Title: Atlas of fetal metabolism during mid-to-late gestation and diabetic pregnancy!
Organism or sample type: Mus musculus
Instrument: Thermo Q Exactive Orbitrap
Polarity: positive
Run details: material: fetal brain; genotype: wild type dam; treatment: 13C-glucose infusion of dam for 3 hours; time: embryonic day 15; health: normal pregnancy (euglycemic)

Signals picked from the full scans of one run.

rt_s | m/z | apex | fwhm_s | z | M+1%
294 | 187.107 | 1.1e5 | 34 | - | -
294 | 252.162 | 8.0e4 | 25 | - | -
294 | 418.138 | 7.5e4 | 19 | - | -
294 | 172.040 | 7.1e4 | 19 | - | -
294 | 307.043 | 6.4e4 | 25 | - | -
294 | 172.060 | 4.6e4 | 31 | - | -
294 | 189.113 | 3.2e4 | 53 | - | -
294 | 532.267 | 2.2e4 | 19 | - | -
298 | 151.058 | 2.2e5 | 31 | - | -
298 | 118.097 | 2.0e5 | 28 | - | -
298 | 291.069 | 1.2e5 | 25 | - | -
298 | 338.137 | 1.0e5 | 22 | - | -
298 | 151.055 | 9.8e4 | 28 | - | -
298 | 388.189 | 9.0e4 | 28 | - | -
298 | 194.022 | 6.6e4 | 19 | - | -
298 | 166.053 | 2.9e4 | 22 | - | -
301 | 150.064 | 2.0e5 | 25 | - | -
301 | 176.139 | 8.0e4 | 31 | - | -
301 | 150.033 | 7.9e4 | 18 | - | -
301 | 288.191 | 5.0e4 | 25 | - | -
301 | 372.150 | 2.9e4 | 28 | - | -
301 | 97.992 | 2.2e4 | 62 | - | -
304 | 243.053 | 2.3e5 | 19 | - | -
304 | 150.079 | 1.7e5 | 18 | - | -
304 | 118.066 | 8.3e4 | 40 | - | -
304 | 205.174 | 7.3e4 | 18 | - | -
304 | 102.055 | 6.7e4 | 34 | - | -
304 | 217.118 | 6.7e4 | 44 | - | -
304 | 354.147 | 6.2e4 | 19 | - | -
304 | 249.060 | 4.8e4 | 15 | - | -
304 | 280.138 | 4.1e4 | 37 | - | -
304 | 214.126 | 3.7e4 | 81 | - | -
304 | 734.564 | 2.5e4 | 43 | - | -
304 | 131.053 | 1.8e4 | 15 | - | -
304 | 133.049 | 1.7e4 | 12 | - | -
307 | 150.011 | 1.7e5 | 31 | - | -
307 | 119.016 | 1.1e5 | 25 | - | -
307 | 152.047 | 1.0e5 | 191 | - | -
307 | 212.082 | 9.6e4 | 40 | - | -
307 | 159.091 | 9.3e4 | 28 | - | -
307 | 170.060 | 7.5e4 | 25 | - | -
307 | 375.201 | 7.4e4 | 18 | - | -
307 | 106.050 | 5.4e4 | 31 | - | -
307 | 150.046 | 4.7e4 | 28 | - | -
307 | 155.045 | 4.5e4 | 28 | - | -
307 | 130.065 | 3.2e4 | 15 | - | -
307 | 227.113 | 2.8e4 | 18 | - | -
307 | 74.024 | 2.3e4 | 12 | - | -
307 | 341.135 | 1.9e4 | 15 | - | -
310 | 245.160 | 1.6e5 | 28 | - | -
310 | 144.081 | 1.5e5 | 25 | - | -
310 | 473.177 | 1.1e5 | 22 | 1 | 24
310 | 136.043 | 9.1e4 | 25 | - | -
310 | 205.065 | 7.4e4 | 22 | - | -
310 | 116.107 | 7.0e4 | 28 | - | -
310 | 205.018 | 6.4e4 | 22 | - | -
310 | 205.086 | 6.4e4 | 60 | - | -
310 | 308.160 | 5.4e4 | 22 | - | -
310 | 227.063 | 4.4e4 | 25 | - | -
310 | 129.066 | 4.4e4 | 37 | - | -
310 | 138.098 | 3.6e4 | 18 | - | -
310 | 188.001 | 3.4e4 | 15 | - | -
310 | 146.027 | 3.0e4 | 34 | - | -
310 | 188.042 | 2.8e4 | 15 | - | -
310 | 138.050 | 2.7e4 | 12 | - | -
310 | 188.062 | 2.7e4 | 15 | - | -
310 | 188.099 | 2.6e4 | 18 | - | -
310 | 336.176 | 2.5e4 | 34 | - | -
310 | 420.196 | 2.5e4 | 59 | - | -
310 | 299.305 | 1.9e4 | 25 | - | -
313 | 132.065 | 1.8e5 | 28 | - | -
313 | 147.076 | 1.4e5 | 28 | - | -
313 | 218.113 | 6.4e4 | 31 | - | -
313 | 201.086 | 4.9e4 | 31 | - | -
313 | 199.063 | 4.0e4 | 25 | - | -
313 | 212.071 | 3.8e4 | 15 | - | -
313 | 443.228 | 3.7e4 | 18 | - | -
313 | 354.132 | 3.3e4 | 18 | - | -
313 | 176.092 | 3.2e4 | 40 | - | -
313 | 134.076 | 3.0e4 | 22 | - | -
313 | 134.134 | 2.7e4 | 22 | - | -
313 | 206.067 | 2.5e4 | 69 | - | -
313 | 224.128 | 1.9e4 | 19 | - | -
313 | 332.184 | 1.8e4 | 12 | - | -
316 | 205.082 | 2.3e5 | 25 | 1 | 15
316 | 114.055 | 1.6e5 | 28 | - | -
316 | 261.144 | 1.6e5 | 25 | - | -
316 | 139.050 | 1.4e5 | 22 | - | -
316 | 208.092 | 5.4e4 | 22 | - | -
316 | 191.055 | 5.3e4 | 19 | - | -
316 | 201.020 | 5.1e4 | 25 | - | -
316 | 382.200 | 5.0e4 | 110 | - | -
316 | 184.072 | 4.9e4 | 21 | - | -
316 | 201.125 | 4.8e4 | 28 | - | -
316 | 366.131 | 4.8e4 | 12 | - | -
316 | 182.048 | 4.7e4 | 19 | - | -
316 | 138.060 | 3.0e4 | 19 | - | -
316 | 308.144 | 3.0e4 | 19 | - | -
316 | 252.144 | 2.8e4 | 50 | - | -
316 | 538.095 | 2.8e4 | 28 | - | -
316 | 244.117 | 2.4e4 | 43 | - | -
316 | 141.113 | 2.2e4 | 34 | - | -
316 | 168.065 | 2.0e4 | 31 | - | -
316 | 133.079 | 1.9e4 | 37 | - | -
316 | 284.294 | 1.7e4 | 40 | - | -
319 | 201.082 | 7.0e4 | 12 | - | -
319 | 483.119 | 6.5e4 | 15 | - | -
319 | 261.084 | 5.9e4 | 15 | - | -
319 | 201.062 | 5.8e4 | 18 | - | -
319 | 301.011 | 5.6e4 | 34 | - | -
319 | 412.139 | 4.9e4 | 15 | - | -
319 | 382.092 | 3.9e4 | 15 | - | -
319 | 138.073 | 3.5e4 | 25 | - | -
319 | 410.123 | 3.5e4 | 12 | - | -
319 | 246.133 | 3.1e4 | 40 | - | -
319 | 509.115 | 2.8e4 | 15 | - | -
319 | 232.117 | 2.7e4 | 34 | - | -
319 | 266.102 | 2.6e4 | 15 | - | -
319 | 308.090 | 2.5e4 | 43 | - | -
319 | 276.084 | 2.5e4 | 12 | - | -
319 | 401.247 | 2.3e4 | 50 | - | -
319 | 256.263 | 2.1e4 | 56 | - | -
319 | 215.102 | 1.9e4 | 37 | - | -
319 | 198.112 | 1.8e4 | 31 | - | -
319 | 154.107 | 1.7e4 | 22 | - | -
319 | 310.175 | 1.5e4 | 22 | - | -
322 | 212.130 | 1.7e5 | 25 | - | -
322 | 371.157 | 1.6e5 | 21 | - | -
322 | 279.029 | 1.3e5 | 18 | - | -
322 | 239.008 | 1.3e5 | 28 | - | -
322 | 445.060 | 9.7e4 | 31 | - | -
322 | 645.106 | 9.6e4 | 21 | 1 | 23
322 | 295.128 | 8.5e4 | 25 | - | -
322 | 197.058 | 8.2e4 | 25 | - | -
322 | 455.180 | 7.4e4 | 28 | - | -
322 | 232.094 | 7.0e4 | 15 | - | -
322 | 501.056 | 6.7e4 | 18 | - | -
322 | 431.064 | 6.4e4 | 21 | - | -
322 | 119.070 | 6.0e4 | 21 | - | -
322 | 409.082 | 5.5e4 | 15 | - | -
322 | 322.052 | 5.1e4 | 21 | - | -
322 | 631.109 | 4.3e4 | 15 | - | -
322 | 509.041 | 4.2e4 | 21 | - | -
322 | 439.052 | 3.8e4 | 18 | - | -
322 | 246.110 | 3.7e4 | 12 | - | -
322 | 215.139 | 3.6e4 | 50 | - | -
322 | 527.052 | 3.4e4 | 21 | - | -
322 | 244.075 | 3.2e4 | 15 | - | -
322 | 406.181 | 3.2e4 | 46 | - | -
322 | 82.989 | 2.9e4 | 15 | - | -
322 | 165.031 | 2.8e4 | 15 | - | -
322 | 104.082 | 2.7e4 | 34 | - | -
322 | 461.034 | 2.3e4 | 18 | - | -
322 | 151.096 | 2.0e4 | 43 | - | -
322 | 192.167 | 1.8e4 | 28 | - | -
322 | 147.101 | 1.8e4 | 22 | - | -
322 | 325.160 | 1.5e4 | 25 | - | -
325 | 348.141 | 2.2e5 | 18 | - | -
325 | 212.063 | 1.7e5 | 22 | - | -
325 | 224.112 | 1.6e5 | 31 | - | -
325 | 212.086 | 1.5e5 | 31 | - | -
325 | 212.112 | 1.1e5 | 31 | - | -
325 | 188.128 | 5.5e4 | 37 | - | -
325 | 182.102 | 4.7e4 | 22 | - | -
325 | 212.117 | 4.4e4 | 25 | - | -
325 | 359.184 | 4.2e4 | 22 | - | -
325 | 623.122 | 4.1e4 | 18 | - | -
325 | 656.147 | 3.7e4 | 25 | - | -
325 | 217.154 | 3.5e4 | 25 | - | -
325 | 512.098 | 3.3e4 | 21 | - | -
325 | 101.060 | 3.2e4 | 21 | - | -
325 | 191.111 | 3.0e4 | 53 | - | -
325 | 487.177 | 3.0e4 | 22 | - | -
325 | 104.059 | 2.8e4 | 37 | - | -
325 | 166.107 | 2.7e4 | 59 | - | -
325 | 329.004 | 2.6e4 | 56 | - | -
325 | 653.090 | 2.4e4 | 12 | - | -
325 | 409.136 | 1.9e4 | 15 | - | -
328 | 212.084 | 1.6e5 | 37 | - | -
328 | 396.108 | 1.3e5 | 15 | - | -
328 | 204.086 | 1.2e5 | 34 | - | -
328 | 312.164 | 7.3e4 | 19 | - | -
328 | 327.007 | 6.5e4 | 37 | - | -
328 | 529.218 | 6.4e4 | 15 | - | -
328 | 212.075 | 6.0e4 | 53 | - | -
328 | 245.016 | 6.0e4 | 37 | - | -
328 | 212.053 | 4.9e4 | 34 | - | -
328 | 518.175 | 4.4e4 | 12 | - | -
328 | 201.130 | 4.1e4 | 21 | - | -
328 | 203.102 | 4.1e4 | 31 | - | -
328 | 526.161 | 3.9e4 | 12 | - | -
328 | 450.095 | 3.1e4 | 25 | - | -
328 | 322.160 | 3.0e4 | 12 | - | -
328 | 429.245 | 2.8e4 | 25 | - | -
328 | 287.015 | 2.7e4 | 18 | - | -
328 | 667.086 | 1.9e4 | 18 | - | -
328 | 278.134 | 1.8e4 | 22 | - | -
328 | 238.128 | 1.8e4 | 15 | - | -
331 | 222.097 | 1.9e5 | 34 | 1 | 7
331 | 212.060 | 1.9e5 | 16 | - | -
